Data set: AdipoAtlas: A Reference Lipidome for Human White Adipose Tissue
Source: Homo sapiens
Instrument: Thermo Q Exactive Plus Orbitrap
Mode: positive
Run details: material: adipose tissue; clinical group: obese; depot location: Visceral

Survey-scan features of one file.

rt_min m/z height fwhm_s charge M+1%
21.05 102.128 1.1e8 5 1 7
21.05 158.027 2.2e7 6 - -
21.05 102.642 2.3e6 3 - -
21.06 860.770 1.0e8 16 - -
21.06 214.084 2.0e6 8 - -
21.07 102.128 1.0e8 2 1 7
21.07 896.770 2.0e7 13 1 63
21.07 159.011 2.1e6 13 - -
21.08 102.128 1.1e8 2 1 7
21.08 158.027 2.3e7 3 - -
21.09 214.084 2.2e6 7 - -
21.10 102.530 4.2e6 12 - -
21.11 144.982 6.2e6 7 - -
21.12 102.128 1.1e8 2 - -
21.12 141.000 7.6e6 6 - -
21.13 922.785 8.7e7 16 1 66
21.13 948.801 2.5e7 15 1 65
21.13 927.740 7.8e6 20 1 63
21.13 214.095 2.0e6 18 - -
21.14 886.785 4.3e7 17 1 59
21.14 214.085 2.6e6 4 - -
21.15 943.714 3.0e6 22 1 72
21.19 144.982 6.8e6 3 - -
21.19 100.076 4.5e6 6 - -
21.19 891.741 3.9e6 18 1 60
21.20 953.756 2.6e6 18 - -
21.24 214.085 2.2e6 6 - -
21.27 231.116 9.8e6 118 - -
21.28 158.027 2.5e7 8 - -
21.28 216.085 1.5e7 88 - -
21.28 198.185 1.5e7 72 - -
21.28 141.000 7.9e6 6 - -
21.28 146.980 3.2e6 22 - -
21.30 144.982 6.7e6 4 - -
21.30 945.731 2.1e6 14 1 63
21.31 929.756 4.5e6 21 1 68
21.32 214.084 2.0e6 23 - -
21.32 146.980 3.4e6 20 - -
21.33 100.076 4.7e6 5 - -
21.33 226.951 2.0e6 22 - -
21.35 103.132 8.2e6 3 - -
21.37 158.027 2.5e7 4 1 7
21.37 141.000 7.7e6 6 - -
21.37 144.982 7.2e6 19 - -
21.39 801.694 8.1e6 9 1 53
21.39 159.011 2.2e6 19 - -
21.39 817.668 3.1e6 8 1 55
21.39 215.089 2.6e6 16 - -
21.40 214.085 2.2e6 3 - -
21.41 100.076 4.2e6 2 - -
21.43 215.089 2.1e6 35 - -
21.45 822.794 3.1e6 4 1 58
21.45 827.709 2.0e7 12 1 51
21.46 100.076 4.6e6 59 - -
21.47 843.683 7.5e6 11 1 51
21.47 523.472 5.9e6 11 1 36
21.50 141.000 6.8e6 25 - -
21.51 158.027 2.0e7 4 - -
21.51 205.686 2.3e6 9 2 16
21.52 102.128 5.2e7 12 - -
21.55 848.812 3.7e6 4 1 60
21.58 158.027 1.9e7 2 - -
21.58 549.487 6.8e6 19 1 40
21.59 869.699 5.3e6 31 1 62
21.59 212.190 2.7e6 5 - -
21.60 855.731 4.4e6 21 - -
21.62 848.715 2.9e6 12 1 62
21.64 853.725 2.2e7 29 1 55
21.64 158.027 1.9e7 5 - -
21.64 848.727 6.5e6 8 1 63
21.66 216.085 1.1e7 6 - -
21.67 212.190 3.1e6 7 - -
21.67 577.519 2.5e6 24 - -
21.69 158.027 1.7e7 4 - -
21.69 874.826 2.9e6 9 - -
21.74 158.027 1.7e7 2 - -
21.75 216.085 1.1e7 3 - -
21.76 874.829 3.6e6 10 1 66
21.77 848.727 5.0e6 19 - -
21.77 575.503 4.3e6 30 - -
21.78 102.128 3.6e7 5 - -
21.79 102.754 3.4e6 6 - -
21.83 158.027 2.0e7 2 - -
21.83 216.085 1.2e7 3 - -
21.83 198.185 9.6e6 15 - -
21.83 102.866 2.6e6 8 - -
21.84 925.804 6.3e7 15 - -
21.84 927.810 5.7e6 13 1 17
21.84 102.754 4.1e6 3 - -
21.87 924.801 9.9e7 15 - -
21.87 926.807 2.1e7 14 - -
21.87 102.866 2.8e6 8 - -
21.88 144.982 4.4e6 5 - -
21.88 929.756 3.7e6 13 1 64
21.88 214.084 2.0e6 19 - -
21.91 950.816 2.4e7 11 1 66
21.93 102.128 5.8e7 5 1 9
21.93 848.813 3.1e6 9 - -
21.94 158.027 2.0e7 8 - -
21.94 216.085 1.2e7 5 - -
21.95 198.185 1.0e7 12 - -
21.96 144.982 4.7e6 36 1 6
21.99 102.128 5.2e7 3 - -
22.02 896.718 4.3e6 44 - -
22.03 810.754 4.4e6 15 1 59
22.05 895.714 6.9e6 50 - -
22.05 874.826 6.6e6 13 1 60
22.06 100.199 3.9e6 3 - -
22.09 879.740 2.8e7 35 1 65
22.09 100.087 4.3e6 3 - -
22.09 100.199 8.1e6 4 - -
22.09 919.680 2.0e6 12 1 59
22.11 875.744 6.1e6 18 - -
22.11 218.945 2.3e6 23 - -
22.12 218.694 3.9e6 22 2 20
22.12 875.731 2.0e6 17 - -
22.13 100.198 5.5e6 5 - -
22.15 100.311 5.2e6 5 - -
22.15 874.716 2.2e6 14 1 52
22.16 100.088 3.0e7 5 - -
22.16 100.199 1.9e7 6 - -
22.16 100.087 1.2e7 5 - -
22.16 874.728 3.6e6 18 - -
22.16 601.519 2.8e6 23 1 50
22.20 100.310 6.8e6 4 - -
22.22 100.199 2.2e7 12 - -
22.22 225.198 2.0e6 26 2 23
22.22 158.027 1.7e7 5 - -
22.23 100.087 3.5e7 9 - -
22.25 198.185 7.9e6 11 - -
22.27 100.310 2.4e6 13 - -
22.28 906.759 1.1e7 39 - -
22.28 216.085 1.1e7 15 - -
22.29 100.088 3.3e7 10 - -
22.29 158.027 1.5e7 2 - -
22.29 912.801 2.2e6 16 - -
22.32 214.084 2.0e6 3 - -
22.33 141.000 6.5e6 7 - -
22.34 874.749 2.2e6 6 1 83
22.34 100.311 5.1e6 3 - -
22.35 907.763 4.0e6 56 - -
22.35 901.850 2.1e6 3 - -
22.36 158.027 2.2e7 4 - -
22.36 141.000 6.7e6 5 - -
22.39 102.128 5.6e7 3 - -
22.42 214.084 2.1e6 9 - -
22.42 159.011 2.1e6 45 - -
22.44 102.128 6.7e7 4 - -
22.44 100.087 8.1e6 2 - -
22.44 900.847 2.6e6 15 1 72
22.45 100.199 1.4e7 10 - -
22.45 874.830 3.3e6 8 1 69
22.46 158.027 2.0e7 4 - -
22.46 898.785 3.2e6 16 - -
22.47 950.816 9.4e6 15 1 69
22.48 102.128 7.3e7 4 - -
22.48 141.000 7.1e6 4 - -
22.48 215.089 2.0e6 21 - -
22.49 158.027 2.2e7 6 - -
22.49 100.076 4.1e6 9 - -
22.49 214.095 2.0e6 16 - -
22.52 102.128 8.2e7 3 - -
22.53 141.000 6.6e6 2 - -
22.54 100.088 1.9e7 5 - -
22.54 905.756 1.7e7 59 - -
22.57 810.754 1.5e7 14 1 64
22.57 100.076 4.7e6 3 - -
22.59 102.128 8.6e7 7 - -
22.59 214.095 2.0e6 9 - -
22.60 158.027 2.4e7 4 - -
22.60 100.311 3.1e6 12 - -
22.60 100.088 1.6e7 10 - -
22.60 100.199 1.0e7 11 - -
22.60 144.982 5.1e6 9 - -
22.60 922.733 3.6e6 55 1 37
22.63 141.000 7.6e6 7 - -
22.64 836.770 1.0e8 15 1 56
22.64 841.725 3.6e6 20 1 62
22.65 100.076 4.2e6 4 - -
22.66 102.128 8.2e7 3 - -
22.66 860.770 2.1e6 14 1 62
22.66 158.027 2.2e7 5 - -
22.67 100.076 4.3e6 3 - -
22.67 215.089 2.4e6 9 - -
22.68 214.084 2.3e6 8 - -
22.72 928.823 1.7e7 20 1 25
22.72 867.741 8.7e6 31 - -
22.72 141.000 7.1e6 3 - -
22.72 883.715 3.0e6 32 - -
22.72 103.090 2.3e6 20 - -
22.73 102.978 3.6e6 15 - -
22.74 886.785 2.4e6 14 1 56
22.75 102.128 9.0e7 5 - -
22.75 868.744 4.9e6 32 1 34
22.79 141.000 6.9e6 2 - -
22.79 215.089 2.5e6 6 - -
22.79 856.774 2.1e6 15 1 63
22.80 102.128 9.7e7 3 - -
22.80 144.982 6.2e6 12 - -
22.80 214.084 2.4e6 12 - -
22.83 141.000 6.9e6 2 - -
22.84 198.185 1.3e7 34 - -
22.86 141.000 6.9e6 2 - -
22.86 100.088 6.6e6 12 - -
22.86 894.760 3.9e6 46 - -
22.86 215.089 2.3e6 6 - -
22.86 149.023 2.0e6 25 - -
22.87 102.128 1.0e8 7 1 7
22.87 158.027 2.5e7 6 - -
22.89 144.982 6.4e6 5 - -
22.90 102.128 1.0e8 3 - -
22.92 214.085 2.0e6 12 - -
22.94 215.089 2.4e6 5 - -
22.94 214.095 2.4e6 19 1 11
22.96 214.084 2.1e6 3 - -
22.98 921.730 5.5e6 59 - -
22.98 146.980 3.2e6 31 - -
22.98 102.128 1.1e8 6 - -
22.99 215.089 2.4e6 2 - -
23.00 149.023 2.2e6 11 - -
23.01 214.084 2.2e6 4 - -
23.02 100.076 4.7e6 19 1 11
23.04 158.027 2.6e7 7 1 7
23.04 214.085 2.1e6 6 - -
23.05 141.000 8.4e6 17 - -
23.05 215.089 2.7e6 5 - -
23.05 214.084 2.6e6 9 - -
23.05 199.189 2.3e6 74 1 8
23.06 100.088 3.2e6 12 - -
23.08 231.116 1.0e7 76 1 11
23.09 146.980 3.6e6 9 - -
23.09 212.074 2.2e6 76 - -
23.10 158.027 2.6e7 6 - -
23.11 100.076 4.7e6 7 - -
23.11 215.089 2.5e6 4 - -
23.11 216.096 2.2e6 86 - -
23.14 338.342 4.5e6 71 - -
23.16 102.978 2.7e6 8 - -
23.17 214.084 2.3e6 17 - -
23.18 102.128 1.1e8 6 - -
23.19 103.090 2.2e6 6 - -
23.20 215.089 2.7e6 33 - -
23.20 948.749 2.6e6 25 - -
23.20 214.095 2.0e6 9 - -
23.22 926.817 7.9e7 13 1 67
23.22 931.772 9.2e6 24 1 68
23.22 893.756 6.5e6 46 - -
23.22 824.770 6.4e6 13 - -
23.22 103.090 2.4e6 8 - -
23.23 929.826 4.0e6 13 - -
23.24 102.978 3.8e6 10 - -
23.24 915.820 9.8e6 16 1 35
23.24 947.746 3.9e6 26 - -
23.25 102.128 1.1e8 4 1 0
23.25 928.823 1.8e7 13 - -
23.25 933.779 2.2e6 22 - -
23.27 914.817 1.5e7 17 - -
23.28 951.820 6.5e6 17 - -
23.28 909.730 2.7e6 45 - -
23.28 214.095 2.0e6 13 - -
23.29 952.832 2.8e7 13 1 68
23.30 102.128 1.1e8 3 - -
23.30 924.801 6.4e6 12 1 67
23.30 100.076 4.8e6 7 - -
23.32 950.817 9.6e6 17 - -
23.36 214.085 2.8e6 10 - -
23.36 973.762 2.0e6 18 1 67
23.37 102.128 1.1e8 2 - -
23.37 957.788 3.8e6 18 1 73
23.41 214.084 2.3e6 7 - -
23.42 100.076 4.8e6 2 - -
23.42 149.023 2.6e6 12 - -
23.43 144.982 8.4e6 36 - -
23.43 198.185 1.6e7 47 - -
23.43 214.095 2.2e6 11 - -
23.45 146.980 4.2e6 27 - -
23.46 159.011 2.3e6 5 - -
23.47 100.076 4.8e6 17 1 11
23.48 158.027 2.6e7 5 1 6
23.48 216.085 1.6e7 84 - -
23.48 141.000 8.0e6 9 - -
23.48 226.951 2.8e6 38 1 6
23.49 149.023 2.5e6 7 - -
23.50 158.027 2.6e7 4 1 7
23.50 214.084 2.3e6 8 - -
23.50 103.956 2.2e6 25 - -
23.54 141.000 8.2e6 9 - -
23.54 829.725 5.2e6 8 1 63
23.54 214.096 2.1e6 6 - -
23.56 102.128 1.0e8 5 1 0
23.56 845.699 2.1e6 7 1 57
23.56 214.085 2.3e6 13 - -
23.59 827.779 4.1e7 8 1 50
23.59 855.740 1.4e7 12 1 57
23.59 871.714 5.1e6 9 1 58
23.62 851.831 2.3e6 3 1 33
23.64 551.503 4.8e6 10 1 35
23.67 141.000 5.9e6 23 - -
23.67 219.198 2.6e6 4 - -
23.68 897.730 4.8e6 47 - -
23.68 850.742 4.2e6 11 - -
23.68 214.084 2.0e6 6 - -
23.71 883.763 3.8e6 35 - -
23.72 876.731 2.5e6 12 - -
23.73 876.846 1.1e7 10 1 62
23.73 876.837 7.8e6 8 1 85
23.73 877.845 4.5e6 9 1 36
23.73 851.831 2.2e6 6 - -
23.74 881.756 1.9e7 43 1 61
23.74 877.747 2.1e6 18 - -
23.75 100.311 5.0e6 5 - -
23.75 100.422 3.3e6 4 - -
23.75 219.449 2.3e6 24 - -
23.76 879.810 6.8e7 23 - -
23.76 219.198 4.0e6 7 2 20
23.77 577.519 9.6e6 19 1 44
23.79 880.813 1.2e7 21 - -
23.81 876.756 8.6e6 21 1 64
23.82 100.311 3.1e7 6 3 22
23.82 100.311 1.4e7 5 3 17
23.82 902.862 3.3e6 8 - -
23.84 604.538 2.5e6 22 - -
23.85 100.534 7.0e6 7 3 13
23.85 902.779 2.9e6 7 1 81
23.87 603.534 6.6e6 16 - -
23.88 100.312 3.7e7 6 3 22
23.88 100.423 2.3e7 13 3 16
23.88 158.027 1.4e7 4 - -
23.88 100.422 9.7e6 13 - -
23.88 100.535 7.5e6 6 3 12
23.88 908.836 6.3e6 21 1 21
23.88 225.701 2.1e6 33 2 24
23.88 903.866 2.9e6 11 1 36
23.90 219.198 2.8e6 16 - -
23.91 902.863 4.1e6 5 - -
23.91 100.534 2.6e6 12 - -
23.94 100.312 3.2e7 9 - -
23.94 876.844 5.2e6 3 - -
23.95 902.862 3.6e6 3 - -
23.96 910.781 3.4e6 24 - -
23.97 926.816 1.1e7 19 1 66
23.97 876.844 5.3e6 5 - -
23.99 198.185 7.9e6 10 - -
24.00 102.128 2.7e7 5 - -
24.00 100.423 1.6e7 6 - -
24.05 902.779 2.3e6 22 - -
24.06 216.085 1.2e7 2 - -
24.06 952.832 8.4e6 16 - -
24.07 102.128 4.1e7 4 - -
24.07 158.027 2.0e7 8 - -
24.07 100.312 2.3e7 8 - -
24.07 198.185 9.5e6 5 - -
24.09 882.790 2.1e6 19 - -
24.10 102.128 5.0e7 2 - -
24.10 100.423 1.5e7 4 - -
24.10 100.422 5.8e6 3 - -
24.10 953.835 5.5e6 16 1 38
24.13 144.982 4.5e6 2 - -
24.13 100.646 4.2e6 7 - -
24.14 102.128 6.5e7 6 - -
24.14 100.423 1.4e7 7 - -
24.15 100.535 4.4e6 8 3 12
24.15 898.733 2.9e6 49 - -
24.18 158.027 2.0e7 8 - -
24.18 144.982 5.1e6 6 - -
24.21 103.202 3.6e6 4 - -
24.21 876.765 2.5e6 11 1 50
24.22 141.000 6.4e6 3 - -
24.23 102.128 6.5e7 3 - -
24.24 198.185 1.1e7 9 - -
24.26 158.027 2.3e7 11 - -
24.26 141.000 7.1e6 5 - -
24.26 103.132 5.0e6 5 1 5
24.26 103.202 4.6e6 4 - -
24.27 146.980 2.7e6 5 - -
24.27 934.791 2.7e6 66 1 34
24.27 214.084 2.0e6 12 - -
24.29 102.128 7.2e7 8 - -
24.29 100.312 2.4e7 10 - -
24.29 215.089 2.3e6 8 - -
24.29 214.095 2.0e6 24 - -
24.30 928.832 1.0e8 20 1 64
24.30 103.202 4.8e6 9 - -
24.30 933.788 3.9e6 59 - -
24.30 103.314 3.1e6 19 - -
24.31 838.785 7.9e6 18 1 57
24.32 862.785 6.9e6 17 1 60
24.32 100.311 2.6e7 4 - -
24.32 159.011 2.4e6 29 - -
24.34 100.423 1.7e7 12 - -
24.34 100.535 5.6e6 12 - -
24.35 864.801 4.0e7 19 - -
24.36 100.312 2.5e7 5 - -
24.37 214.084 2.1e6 9 - -
24.39 865.804 2.5e7 19 1 30
24.39 909.778 3.9e6 44 - -
24.40 144.982 5.3e6 10 - -
24.41 102.128 8.0e7 3 - -
24.43 100.312 2.2e7 8 - -
24.43 100.423 1.4e7 7 - -
